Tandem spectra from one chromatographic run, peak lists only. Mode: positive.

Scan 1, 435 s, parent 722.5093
strong (>30%): 722.512
medium (5-30%): 718.561 719.558
weak (<5%): 105.033 118.074 135.114 138.858 177.088 193.123 206.118 251.052 265.172 337.107 381.118 400.187 409.781 442.234 485.430 499.322 545.780 577.386 663.113 701.533 702.515 719.303 720.312 720.445 720.547

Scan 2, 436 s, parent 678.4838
strong (>30%): 337.103 365.135 678.482
medium (5-30%): 338.106 366.138 367.143 674.532 675.536
weak (<5%): 105.033 121.843 163.111 227.115 261.224 286.286 293.214 339.112 365.209 578.155 675.383 675.428

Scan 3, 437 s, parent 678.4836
strong (>30%): 337.104 365.134 678.483
medium (5-30%): 338.107 366.139
weak (<5%): 122.081 133.098 137.132 207.055 213.045 223.143 283.258 292.169 310.234 333.213 339.108 367.146 367.251 382.249 435.325 592.043 663.446 674.528 675.528 676.477

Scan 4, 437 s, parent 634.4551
strong (>30%): 634.456
medium (5-30%): 337.100 630.501
weak (<5%): 109.058 125.137 133.104 135.047 161.058 175.097 189.170 197.077 213.164 261.114 279.139 279.199 281.186 283.119 313.260 325.200 369.151 418.252 426.247 460.023 613.472 614.487 631.501 632.505 632.863

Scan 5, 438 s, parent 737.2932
strong (>30%): 737.293
weak (<5%): 105.031 111.046 113.058 121.023 130.070 143.109 165.084 167.100 177.088 178.093 191.171 199.125 226.023 229.983 307.142 343.151 369.151 377.197 379.118 386.126 392.213 400.086 439.249 493.319 594.172 595.182 715.466

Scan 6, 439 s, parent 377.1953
strong (>30%): 177.089 377.194
medium (5-30%): 105.032 111.043 123.045 149.056 178.092 183.098 199.153 201.111 204.080 205.080 232.074 250.086 251.044 251.083 275.042 375.213
weak (<5%): 142.973 164.082 165.079 203.076 211.002 213.034 233.080 252.051 255.167 371.768

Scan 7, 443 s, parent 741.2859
strong (>30%): 365.135 741.287
medium (5-30%): 105.032 111.046 112.087 129.023 134.018 177.093 206.126 227.130 240.154 265.175 277.213 311.145 348.166 365.185 366.137 367.144 368.185 375.207 385.903 422.487 427.339 473.255 511.253 531.256 692.787 738.293

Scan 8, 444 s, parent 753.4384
strong (>30%): 365.136 753.440
medium (5-30%): 163.075 251.046 347.319 366.136 441.199
weak (<5%): 105.033 111.044 164.081 252.049 337.108 343.151 348.311 367.139 369.156 391.196 402.226 423.211 442.216 751.458

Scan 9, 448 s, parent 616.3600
strong (>30%): 177.089 377.197
medium (5-30%): 105.032 106.035 111.043 178.094 183.102 251.050 265.081 378.199 405.234 417.187 459.182 599.331 600.333 601.343
weak (<5%): 101.059 125.094 129.055 137.039 159.126 209.045 227.178 263.197 295.156 295.209 477.292 545.775

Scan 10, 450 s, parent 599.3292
strong (>30%): 105.034 177.090 201.111 377.195
medium (5-30%): 101.059 106.035 111.043 123.041 129.052 133.086 178.092 228.177 255.157 273.167 328.186 328.685 365.135 378.195 401.212 428.236 428.736 429.236 473.276 477.296 579.440 596.387 597.305 597.384

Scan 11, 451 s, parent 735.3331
strong (>30%): 735.335
medium (5-30%): 107.089 109.096 111.042 119.047 121.065 141.113 163.078 172.067 185.007 191.108 232.128 251.084 271.149 327.288 349.167 359.141 361.226 365.124 393.219 416.311 435.325 574.465 607.811 616.438 688.743 689.255 722.578

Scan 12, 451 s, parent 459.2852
strong (>30%): 145.121 319.128 459.282
medium (5-30%): 90.066 146.125 169.085 175.014 177.129 188.154 203.070 207.173 221.222 229.200 251.048 267.157 295.342 319.189 320.134 321.135 335.245 339.232 348.214 409.347 415.196 441.319 441.359 457.302 457.345

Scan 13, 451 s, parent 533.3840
strong (>30%): 141.113 309.278 524.865 525.380 525.865 533.383
medium (5-30%): 121.099 124.076 133.084 139.051 170.939 195.142 245.227 251.045 273.258 310.277 322.990 340.119 349.185 350.184 401.226 513.373 525.439 526.367 527.348 530.107 531.313 531.366

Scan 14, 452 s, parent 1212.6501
strong (>30%): 177.091 201.112 401.215 1212.647
medium (5-30%): 105.034 111.045 129.056 147.067 156.089 183.103 202.122 233.084 255.158 273.171 376.904 377.198 383.213 516.685 579.379 601.324 602.332 621.315 641.316 695.358 799.388 841.398 873.037 945.439

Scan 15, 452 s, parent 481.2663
strong (>30%): 481.269
medium (5-30%): 97.064 107.089 185.115 196.993 199.123 209.094 251.047 319.121 323.254 341.112 410.865 448.377
weak (<5%): 113.098 133.078 138.090 141.109 151.112 157.079 177.110 225.112 273.173 279.113 281.116 341.319 388.341 413.193 435.371

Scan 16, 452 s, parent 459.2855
strong (>30%): 145.121 319.128 459.286
medium (5-30%): 109.100 111.081 116.079 118.089 137.129 141.125 146.124 175.014 217.198 219.047 221.112 247.177 251.131 262.218 263.064 263.246 320.129 335.139 363.709 425.340 426.317 434.061 442.338 457.253 457.303

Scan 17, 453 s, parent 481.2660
strong (>30%): 481.267
medium (5-30%): 111.073 117.086 122.082 133.085 141.114 149.100 177.113 265.816 275.138 309.279 310.282 321.719 337.103 339.225 341.110 341.326 342.116 418.057 423.014 465.362 467.318
weak (<5%): 107.086 146.978 195.145 236.130 246.146 321.085

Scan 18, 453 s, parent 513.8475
strong (>30%): 309.278 511.300 511.365 513.845
medium (5-30%): 129.050 133.083 139.073 155.109 177.092 178.109 203.027 233.079 239.206 251.247 274.186 287.687 310.282 393.240 397.142 492.768 497.376 502.271 502.859 505.334 505.837 506.351 511.868 512.310

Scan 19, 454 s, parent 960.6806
strong (>30%): 309.279 960.683
medium (5-30%): 133.086 310.281 631.414 944.663 957.656
weak (<5%): 95.050 97.098 101.099 107.052 129.054 207.889 209.129 238.128 247.249 276.115 311.291 325.180 353.323 449.905 520.220 551.816 600.432 603.627 859.473 937.042 943.655

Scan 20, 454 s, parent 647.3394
strong (>30%): 337.105 647.337
medium (5-30%): 105.032 125.094 142.940 149.061 189.110 195.064 217.201 241.209 252.127 253.145 255.212 261.105 266.118 332.154 338.102 365.135 409.363 456.346 482.359 527.391 529.402 541.367 587.818 615.427 645.128 645.397

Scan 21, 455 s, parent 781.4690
strong (>30%): 781.470
medium (5-30%): 251.045 252.053 366.133 509.300 529.882 655.165 659.473 660.483 695.396 777.506 779.424
weak (<5%): 99.078 201.021 247.124 254.076 281.166 339.243 355.205 391.197 392.197 482.106 509.267 574.732 610.475 707.502 746.409 778.515

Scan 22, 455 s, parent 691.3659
strong (>30%): 571.420 691.367
medium (5-30%): 105.070 113.130 122.084 124.080 131.070 142.935 207.210 239.085 257.114 283.685 322.254 337.105 339.217 377.200 408.217 460.685 527.400 572.418 587.411 590.427 591.405 683.444 687.537 688.547 689.427 689.490

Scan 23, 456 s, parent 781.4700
strong (>30%): 779.421 781.468
medium (5-30%): 495.292 563.362 659.469
weak (<5%): 112.046 133.081 163.075 175.105 195.087 265.101 274.212 314.179 377.282 391.281 401.242 419.337 455.226 509.296 541.375 615.442 656.339 660.469 695.412 700.534 760.478 778.354 778.529

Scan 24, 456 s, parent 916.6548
strong (>30%): 236.957 250.910 309.277 341.944 431.962 565.967 677.979 789.990 916.659
medium (5-30%): 95.050 154.998 177.088 183.106 229.924 277.952 321.932 411.940 433.938 453.315 457.247 511.339 566.954 579.322 582.403 797.201 912.520 913.512 914.453

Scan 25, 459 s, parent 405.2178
strong (>30%): 251.125
medium (5-30%): 114.038 119.124 144.117 145.121 152.111 153.118 161.137 163.126 167.089 169.118 187.135 205.168 245.211 252.132 273.190 338.219 365.250 381.841 403.446
weak (<5%): 130.032 168.107 197.195 215.085 215.208 232.044 279.174 313.309

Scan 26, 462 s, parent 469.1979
strong (>30%): 105.098 177.202 275.253 379.344 427.464 439.436 449.665 450.671 466.703
medium (5-30%): 178.204 179.123 228.775 257.233 276.254 299.318 323.318 329.330 345.320 361.324 377.429 380.362 400.444 409.855 434.434 440.436 451.676 457.468 467.658

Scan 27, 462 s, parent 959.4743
strong (>30%): 177.200 377.434 577.668
medium (5-30%): 103.121 105.101 111.113 123.119 163.214 176.783 178.206 183.216 184.218 195.226 201.239 378.431 384.461 425.518 451.076 465.564 505.556 578.667 579.671 705.786 708.816 723.807 777.896 778.894 900.000

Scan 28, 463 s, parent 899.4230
strong (>30%): 177.202 377.433
medium (5-30%): 105.099 123.122 178.206 378.436 577.665 578.669 777.894
weak (<5%): 111.112 183.215 201.238 255.320 505.567 579.670 705.793 706.794 723.812 778.898

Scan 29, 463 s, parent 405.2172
strong (>30%): 251.204
medium (5-30%): 133.169 135.088 151.195 153.180 164.177 195.247 211.170 252.211 272.311 289.045 343.367 365.365 366.362
weak (<5%): 106.101 163.176 177.222 222.262 233.182 241.052 253.217 269.225 362.423

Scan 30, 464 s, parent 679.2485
strong (>30%): 337.210 365.250
medium (5-30%): 338.214 366.255 367.254 677.641
weak (<5%): 128.112 135.121 136.164 163.157 165.178 167.087 177.148 219.188 231.270 239.242 263.262 271.248 282.243 283.256 341.251 353.381 369.377 407.347 437.386 553.562 627.664 645.524

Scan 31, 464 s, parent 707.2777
strong (>30%): 365.252 366.253
medium (5-30%): 367.254 703.696 704.704
weak (<5%): 102.099 105.066 121.138 139.162 165.178 247.208 275.255 313.373 351.300 367.360 368.263 433.395 588.009 600.486 705.492 705.706

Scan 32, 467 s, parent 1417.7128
strong (>30%): 1417.715
medium (5-30%): 1413.758
weak (<5%): 177.090 178.095 183.102 201.111 255.154 273.171 377.197 401.215 402.214 403.215 455.261 473.275 545.224 577.310 601.317 641.311 778.424 799.393 802.425 945.457 1199.574 1296.699 1396.711 1412.744 1414.758 1415.762

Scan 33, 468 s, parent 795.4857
strong (>30%): 795.486
medium (5-30%): 101.059 127.108 245.071 312.957 373.157 444.830 455.221 469.240 470.275 523.370 669.352 670.347 791.515
weak (<5%): 89.003 109.098 125.094 147.048 215.125 218.163 227.169 241.169 407.253 415.293 433.203 439.354 473.376 660.432

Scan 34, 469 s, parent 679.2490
strong (>30%): 337.104 365.135
medium (5-30%): 338.108 366.137 367.142
weak (<5%): 105.031 149.092 163.083 173.124 175.013 262.186 334.179 335.216 339.112 340.108 350.224 363.148 365.196 427.212 455.366 465.283 520.347 547.374 676.478 677.432

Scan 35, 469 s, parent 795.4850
strong (>30%): 795.487
medium (5-30%): 365.131 577.299 669.347 793.564
weak (<5%): 125.092 133.085 138.102 145.097 151.070 158.107 163.101 177.094 180.107 184.080 215.125 216.130 237.218 254.152 269.120 297.125 341.186 341.267 384.187 455.292 523.276 548.468 793.515

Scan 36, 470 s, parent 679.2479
strong (>30%): 337.103 365.134
medium (5-30%): 338.105 366.140 367.137
weak (<5%): 120.089 143.090 161.098 163.075 163.111 221.136 239.083 245.134 245.227 265.033 299.143 300.262 324.181 335.078 339.110 349.124 363.222 467.374 505.350 606.473 670.896 677.312 677.439

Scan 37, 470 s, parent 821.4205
strong (>30%): 821.421
medium (5-30%): 105.033 177.090 201.113 599.281 600.291 617.295 681.268 682.273 818.567 819.559
weak (<5%): 112.043 137.094 178.092 255.158 277.143 295.151 305.079 313.168 319.199 399.172 477.248 527.226 545.232 559.222 577.298 580.316 801.443

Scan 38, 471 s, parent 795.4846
strong (>30%): 793.564 795.486
medium (5-30%): 111.044 129.052 563.347 577.300 669.345 709.415 792.534 793.468
weak (<5%): 101.058 155.107 177.049 177.086 197.116 255.196 284.164 338.154 341.265 342.263 369.152 377.197 437.209 481.399 485.252 670.343 791.539 791.608

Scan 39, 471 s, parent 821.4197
strong (>30%): 821.420
medium (5-30%): 105.034 111.044 177.091 201.112 578.298 599.281 600.280 617.292 618.292
weak (<5%): 107.041 178.093 205.080 255.154 277.138 305.073 345.130 351.215 365.132 377.198 399.173 423.196 424.205 445.238 477.243 495.251 606.354 800.448

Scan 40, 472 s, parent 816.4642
strong (>30%): 177.089 577.300 578.303 799.443
medium (5-30%): 105.032 111.042 129.055 178.093 183.098 201.111 202.119 255.158 265.081 377.197 383.207 399.175 405.241 471.270 472.276 473.330 477.302 527.218 579.308 599.279 617.297 618.288 659.276 800.442

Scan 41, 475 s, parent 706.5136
strong (>30%): 365.134 706.518
medium (5-30%): 366.137
weak (<5%): 163.076 177.088 201.102 275.128 346.158 411.231 670.479 671.468 702.569 702.740 703.477 703.572 704.550

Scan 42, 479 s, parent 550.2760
strong (>30%): 177.090
medium (5-30%): 105.031 129.055 177.150 178.094 179.096 193.098 201.110 221.139 255.158 273.168 328.685 338.102 377.196 377.317 379.197 401.212 427.325 473.276 474.281 529.261
weak (<5%): 147.064 202.116 209.086 228.138 411.344 428.242 489.780

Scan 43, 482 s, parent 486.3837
strong (>30%): 486.384
weak (<5%): 105.033 112.090 123.077 147.060 177.088 179.103 193.103 195.117 215.127 219.065 275.006 276.023 313.271 341.304 342.698 365.125 401.222 405.359 406.360 416.084 418.952 449.429 453.353 460.262

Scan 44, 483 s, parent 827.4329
strong (>30%): 485.288 486.292
medium (5-30%): 177.087 365.138 397.335 487.296 577.308 825.487
weak (<5%): 121.065 124.118 132.982 198.058 198.134 253.148 261.215 286.263 293.214 315.075 320.195 343.140 345.212 365.060 463.312 504.689 507.413 515.416 641.215 823.430

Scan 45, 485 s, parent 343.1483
strong (>30%): 105.033 163.075
medium (5-30%): 106.035 147.084 164.078 175.116 341.256
weak (<5%): 99.043 107.037 113.022 116.987 157.091 165.078 188.982 209.146 222.110 228.126 229.200 231.868 262.186 289.177 296.330 309.156 309.214 311.222 312.321 341.284

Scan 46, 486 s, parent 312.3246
strong (>30%): 312.325
medium (5-30%): 105.034 135.007 149.059 193.120 255.021 279.149 287.054
weak (<5%): 209.117 211.152 257.242 267.154 277.210 310.300

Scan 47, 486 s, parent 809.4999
strong (>30%): 809.502
medium (5-30%): 129.054 255.119 500.326 537.300 577.365 723.424 806.534 806.574 807.557
weak (<5%): 111.044 112.043 122.080 130.052 131.081 139.083 173.075 193.134 220.170 247.887 330.231 365.141 470.236 499.255 515.041 667.497 724.573 789.487

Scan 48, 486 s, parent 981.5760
strong (>30%): 981.575
medium (5-30%): 161.055 176.003 195.107 201.115 273.168 274.176 338.116 341.267 369.155 441.218 472.373 485.265 495.259 505.332 509.304 563.364 569.255 641.326 695.358 709.421 710.416 763.462 841.415 977.641 978.677 979.381 979.622

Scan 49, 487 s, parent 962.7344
strong (>30%): 962.737
medium (5-30%): 111.046 135.081 149.134 159.149 173.151 174.160 201.108 210.113 227.130 231.189 291.188 337.103 341.253 365.142 381.274 397.321 442.273 464.353 502.944 505.353 531.320 541.385 617.426 623.331 670.294 691.354 941.573

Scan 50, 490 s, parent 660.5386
strong (>30%): 239.088 283.110 365.140 507.404 541.403
medium (5-30%): 105.034 119.007 135.114 145.102 173.152 175.152 211.129 227.128 241.147 313.267 331.191 359.226 368.246 413.133 505.344 508.414 542.404 589.451 603.383 606.361 625.462 658.334 658.469

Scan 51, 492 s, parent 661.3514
strong (>30%): 177.091 377.195 661.356
medium (5-30%): 105.031 109.102 111.045 153.090 178.091 179.095 193.081 216.127 272.208 283.111 309.278 328.189 365.142 428.247 440.392 467.374 500.252 507.390 541.407 542.408 581.464 590.485 600.800 650.968 659.481

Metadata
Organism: Homo sapiens
Instrument: maXis
Study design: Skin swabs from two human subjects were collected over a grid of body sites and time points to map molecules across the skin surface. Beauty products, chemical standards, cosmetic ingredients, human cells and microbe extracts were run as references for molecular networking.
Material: skin swab
Data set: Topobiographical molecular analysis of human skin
